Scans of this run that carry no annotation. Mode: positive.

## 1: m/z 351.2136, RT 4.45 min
109.068 10
113.020 13
126.986 10
128.869 10
161.103 10
173.104 10
174.183 10
175.124 11
232.126 10
278.180 10
333.202 13
333.249 15
349.196 22
351.213 100

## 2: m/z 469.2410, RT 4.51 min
107.088 31
119.085 19
123.077 16
131.083 26
133.101 16
145.102 19
171.100 19
235.142 16
245.138 23
267.122 18
335.163 16
467.234 33
467.298 26
469.240 100

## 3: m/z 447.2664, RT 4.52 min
133.096 40
137.918 34
141.926 33
161.096 43
241.132 45
249.106 38
259.130 35
259.152 30
275.153 43
351.226 32
391.256 38
431.239 49
445.223 45
447.272 100

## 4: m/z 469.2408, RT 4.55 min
105.070 12
115.059 10
128.062 12
135.112 13
163.113 13
201.128 10
205.121 12
225.108 14
226.124 10
268.177 9
283.175 11
466.251 19
467.265 17
469.241 100

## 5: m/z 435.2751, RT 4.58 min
135.082 4
149.095 4
151.076 3
161.094 3
180.091 3
193.084 3
235.138 3
245.159 4
336.184 3
399.250 3
417.260 8
418.265 3
433.255 14
435.272 100

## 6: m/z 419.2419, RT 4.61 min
101.097 5
149.052 5
169.072 5
203.076 6
227.128 7
233.113 10
265.137 6
361.196 5
361.235 10
402.267 5
403.228 5
404.245 5
417.228 8
419.240 100

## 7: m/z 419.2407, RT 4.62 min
95.114 9
135.079 8
145.063 8
171.098 7
199.061 8
213.170 7
227.131 7
234.120 9
303.163 8
375.244 7
401.270 9
417.221 7
417.252 12
419.240 100

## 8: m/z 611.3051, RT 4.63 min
97.064 20
121.060 23
125.096 32
233.084 21
265.133 21
268.159 21
277.176 20
349.196 24
437.237 20
451.222 19
549.237 31
608.299 22
609.325 43
611.300 100

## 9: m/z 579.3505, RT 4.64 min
153.050 11
193.120 15
277.174 13
289.146 10
395.174 13
409.177 14
437.251 11
461.245 21
463.263 17
464.272 11
521.305 10
521.345 11
577.330 100
579.350 97

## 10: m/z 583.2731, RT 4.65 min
125.057 21
173.091 22
267.148 28
305.173 20
311.123 24
379.165 23
380.207 19
409.187 26
465.284 22
526.271 19
580.348 25
581.255 22
581.359 99
583.271 100

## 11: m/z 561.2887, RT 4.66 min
95.081 54
213.109 51
227.129 99
245.146 62
259.155 50
263.123 61
319.157 50
321.175 58
349.202 49
377.233 60
447.266 73
465.256 52
543.341 57
559.322 100

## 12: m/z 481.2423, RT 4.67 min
119.084 16
123.087 13
159.084 16
165.133 15
183.102 15
196.123 18
197.122 13
209.117 18
237.105 18
245.133 20
279.129 13
351.210 15
479.267 14
481.241 100

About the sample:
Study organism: Homo sapiens
Mass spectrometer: maXis
Preparation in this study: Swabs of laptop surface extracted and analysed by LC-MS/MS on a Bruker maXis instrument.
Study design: Swab samples were collected from a laptop surface and analysed by LC-MS/MS to profile surface chemistry.
Setting: laptop surface
Material: laptop surface swab
Dataset: laptop v3
